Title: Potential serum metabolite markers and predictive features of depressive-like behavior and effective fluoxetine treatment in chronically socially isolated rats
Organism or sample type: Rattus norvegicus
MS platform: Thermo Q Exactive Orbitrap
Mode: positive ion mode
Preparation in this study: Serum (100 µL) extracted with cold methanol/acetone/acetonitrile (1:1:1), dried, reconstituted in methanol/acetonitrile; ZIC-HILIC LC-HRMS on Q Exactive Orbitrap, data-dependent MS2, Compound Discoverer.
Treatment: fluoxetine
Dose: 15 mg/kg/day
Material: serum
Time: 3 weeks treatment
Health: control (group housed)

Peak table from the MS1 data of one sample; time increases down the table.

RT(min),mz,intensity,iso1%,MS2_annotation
0.22,83.0602,5.1e7,-,
0.34,83.0602,5.3e7,-,
0.87,429.3713,1.9e7,34,C29H49O2+
0.87,669.5579,4.5e6,-,
0.87,722.6049,4.1e6,48,
0.87,680.4774,3.7e6,-,
0.87,738.5999,2.9e6,49,
0.87,447.3818,1.7e6,32,
0.93,369.3503,4.2e7,30,C27H45+
0.93,338.3405,1.8e7,-,
0.93,235.0892,1.7e7,-,C12H15N2OS+
0.93,301.2151,5.9e6,21,
0.93,367.3346,5.4e6,31,
0.93,118.0648,3.8e6,-,
0.93,119.0852,3.7e6,-,
0.93,303.2307,2.7e6,-,
0.93,228.1951,2.6e6,10,
0.93,319.2256,2.1e6,23,
0.93,671.5729,1.9e6,47,
0.93,325.2150,1.7e6,-,
0.93,335.2204,1.6e6,-,
0.99,183.1011,1.8e6,-,
1.04,83.0601,1.3e8,5,
1.04,61.0397,1.9e6,-,
1.09,210.1483,4.3e6,-,C12H20NO2+
1.15,152.1066,1.5e7,-,C9H14NO+
1.15,254.0935,1.2e7,14,C13H17ClNO2+
1.15,240.0779,5.2e6,13,C12H15ClNO2+
1.15,222.0674,3.9e6,-,
1.26,183.1011,1.8e6,-,C10H15O3+
1.32,83.0602,3.6e7,-,
1.32,202.0858,2.9e6,-,
1.38,240.0779,1.7e7,13,
1.38,210.1119,5.1e6,-,C11H16NO3+
1.49,144.9818,1.8e6,-,
1.54,118.0649,2.5e7,9,
1.54,123.0550,1.4e7,6,C6H7N2O+
1.59,83.0602,6.5e7,-,
1.59,426.3202,7.7e6,-,
1.59,206.1382,3.6e6,-,Dexpanthenol; C9H19NO4 [M+H]+
1.59,146.0597,2.2e6,9,
1.65,240.0778,7.5e6,12,C12H15ClNO2+
1.65,162.0546,4.6e6,-,
1.76,220.1173,1.6e7,10,pantothenic acid; C9H17NO5 [M+H]+
1.81,153.0655,8.7e7,8,
1.81,177.0653,4.0e7,10,
1.81,154.0494,1.6e7,7,C7H8NO3+
1.81,386.1352,1.4e7,19,
1.81,136.0389,5.2e6,7,C7H6NO2+
1.81,108.0441,2.2e6,-,C6H6NO+
1.97,162.0546,2.8e6,-,
2.03,83.0602,8.8e7,0,
2.03,166.0414,3.3e7,10,C9H9ClN+
2.03,185.1280,5.1e6,8,C9H17N2O2+
2.08,224.0831,3.3e8,13,
2.08,207.0567,8.4e7,13,C12H12ClO+
2.08,125.0150,3.2e7,7,C7H6Cl+
2.08,179.0617,2.1e7,11,C11H12Cl+
2.08,81.0446,6.1e6,-,
2.08,649.4738,5.7e6,40,
2.08,206.0726,4.6e6,14,
2.08,84.0635,4.2e6,2,
2.08,189.0461,2.4e6,10,C12H10Cl+
2.08,165.0098,2.0e6,10,
2.14,151.0610,1.9e6,11,C6H7N4O+
2.19,166.0414,3.4e7,9,C9H9ClN+
2.19,163.0305,2.8e6,9,C10H8Cl+
2.19,224.0947,2.3e6,-,
2.19,224.0925,1.6e6,-,
2.41,254.0934,1.0e7,14,C13H17ClNO2+
2.46,267.1153,2.5e6,13,
2.68,150.0579,1.9e7,6,
2.68,86.0597,7.8e6,4,
2.68,251.1204,2.7e6,12,C13H19N2OS+
2.74,81.0446,5.8e6,-,
2.74,402.1300,2.0e6,19,
2.74,147.0760,1.9e6,-,
2.79,170.0807,2.6e6,8,C8H12NO3+
2.79,139.0499,2.1e6,-,
2.90,217.1177,3.0e6,-,C9H17N2O4+
2.90,162.0549,2.3e6,-,
2.90,184.0600,1.9e6,8,
2.90,195.1123,1.6e6,12,
2.96,83.0602,7.9e7,5,
3.01,162.0579,4.4e7,6,C6H12NO2S+
3.01,166.0650,7.5e6,-,
3.07,126.0182,2.6e6,-,
3.18,238.0888,1.0e7,-,
3.18,238.0826,5.1e6,-,
3.18,240.0857,3.7e6,-,
3.18,84.0635,3.4e6,-,
3.18,238.1187,2.3e6,-,
3.18,151.0305,2.1e6,10,C9H8Cl+
3.23,238.0989,1.6e9,14,
3.23,125.0150,6.0e7,8,C7H6Cl+
3.23,207.0567,5.9e7,12,C12H12ClO+
3.23,166.0415,5.3e7,9,C9H9ClN+
3.23,179.0618,2.5e7,12,C11H12Cl+
3.23,220.0883,2.3e7,14,C13H15ClN+
3.23,163.0305,4.7e6,10,C10H8Cl+
3.23,152.0258,4.1e6,11,
3.23,189.0461,4.0e6,13,C12H10Cl+
3.23,165.0098,3.5e6,9,
3.23,240.0830,3.1e6,-,
3.23,241.0933,2.9e6,-,
3.23,165.0462,2.8e6,-,
3.23,128.0618,2.5e6,11,
3.28,239.0968,9.3e6,-,
3.28,238.1151,4.6e6,-,
3.34,84.0637,3.4e6,-,
3.39,102.0657,1.1e7,-,
3.39,100.0754,2.4e6,11,
3.44,298.3458,4.9e6,-,C20H44N+
3.44,61.0416,2.8e6,-,
3.50,121.0717,1.7e7,2,C2H9N4O2+
3.50,62.0367,6.0e6,-,
3.50,103.0693,3.3e6,12,
3.55,61.0398,6.5e8,1,
3.60,224.0832,1.7e8,13,
3.60,207.0567,4.6e7,-,
3.60,209.0537,1.4e7,-,
3.60,206.0726,2.4e6,12,
3.65,81.0446,5.2e6,-,
3.65,100.0754,3.1e6,-,
3.76,258.2781,2.0e7,17,
3.82,83.0602,9.4e7,5,
3.82,148.0423,1.0e7,5,C5H10NO2S+
3.82,81.0446,6.7e6,4,
3.87,221.1103,1.5e9,12,C12H17N2S+
3.87,222.1087,7.3e6,-,
3.87,477.1892,4.0e6,30,
3.87,230.2473,3.6e6,-,
3.87,441.2129,2.7e6,25,
3.87,228.2680,2.2e6,-,C15H34N+
3.87,164.0524,2.1e6,-,C9H10NS+
3.93,504.2085,1.2e7,-,
3.93,221.0957,3.9e6,-,
3.98,133.0605,4.9e6,-,
3.98,130.1588,2.0e6,-,
4.03,179.0616,1.4e7,19,C11H12Cl+
4.09,238.0988,1.2e9,14,Ketamine; C13H16ClNO [M+H]+
4.09,83.0602,9.5e7,-,
4.09,207.0567,4.9e7,13,C12H12ClO+
4.09,125.0150,4.7e7,5,C7H6Cl+
4.09,166.0414,4.3e7,9,C9H9ClN+
4.09,220.0883,1.7e7,14,C13H15ClN+
4.09,163.0304,3.5e6,10,C10H8Cl+
4.09,152.0258,3.5e6,12,
4.09,189.0461,2.8e6,14,C12H10Cl+
4.09,165.0098,2.6e6,-,
4.09,165.0462,2.3e6,20,
4.09,241.0933,2.2e6,-,
4.09,237.1052,2.0e6,-,
4.09,356.3508,1.9e6,-,
4.09,128.0617,1.8e6,11,
4.14,239.0968,6.1e6,-,
4.14,374.3615,1.9e6,26,C22H48NO3+
4.19,330.3356,4.3e6,21,C20H44NO2+
4.25,346.3305,1.4e7,21,C20H44NO3+
4.25,84.0635,4.3e6,-,
4.30,302.3044,3.8e7,19,
4.30,81.0446,6.9e6,-,
4.30,95.0602,3.0e6,-,C5H7N2+
4.30,390.3564,2.4e6,24,C22H48NO4+
4.36,83.0602,7.7e7,5,
4.36,253.0997,1.4e7,12,C12H17N2O2S+
4.36,61.0398,8.8e6,-,
4.41,274.2733,1.1e8,17,C16H36NO2+
4.41,318.2993,5.9e7,20,
4.41,362.3252,1.1e7,21,C20H44NO4+
4.47,83.0602,8.5e7,4,
4.47,61.0398,1.1e7,-,
4.58,290.2681,7.8e6,15,C16H36NO3+
4.58,230.2474,2.3e6,13,C14H32NO+
4.63,246.2422,1.2e7,15,C14H32NO2+
4.69,237.1051,1.1e7,12,
4.74,134.0598,3.6e7,6,
4.74,406.3515,2.3e6,25,
4.74,306.2628,1.6e6,15,
4.80,61.0398,6.3e6,-,
4.80,262.2369,5.8e6,14,
4.80,139.0499,4.4e6,7,Urocanic acid; C6H6N2O2 [M+H]+
4.85,240.1141,1.7e6,13,
4.91,218.2110,1.3e7,13,C12H28NO2+
4.91,61.0398,6.1e6,-,
4.96,83.0602,5.4e7,-,
4.96,81.0447,5.2e6,-,
4.96,334.2942,2.9e6,20,
4.96,136.0615,1.8e6,5,
5.02,334.2367,1.7e6,22,
5.07,296.1250,5.4e6,17,
5.24,189.0866,1.8e6,8,
5.63,242.0111,4.1e6,10,
5.69,83.0602,8.4e7,-,
5.69,428.3725,3.9e6,25,
5.74,328.1381,1.5e7,17,
5.74,426.3566,9.2e6,26,CAR 18:1; C25H47NO4 [M+H]+
5.74,424.3408,5.2e6,28,C25H46NO4+
5.74,182.1535,4.0e6,11,
5.74,338.1651,2.2e6,6,
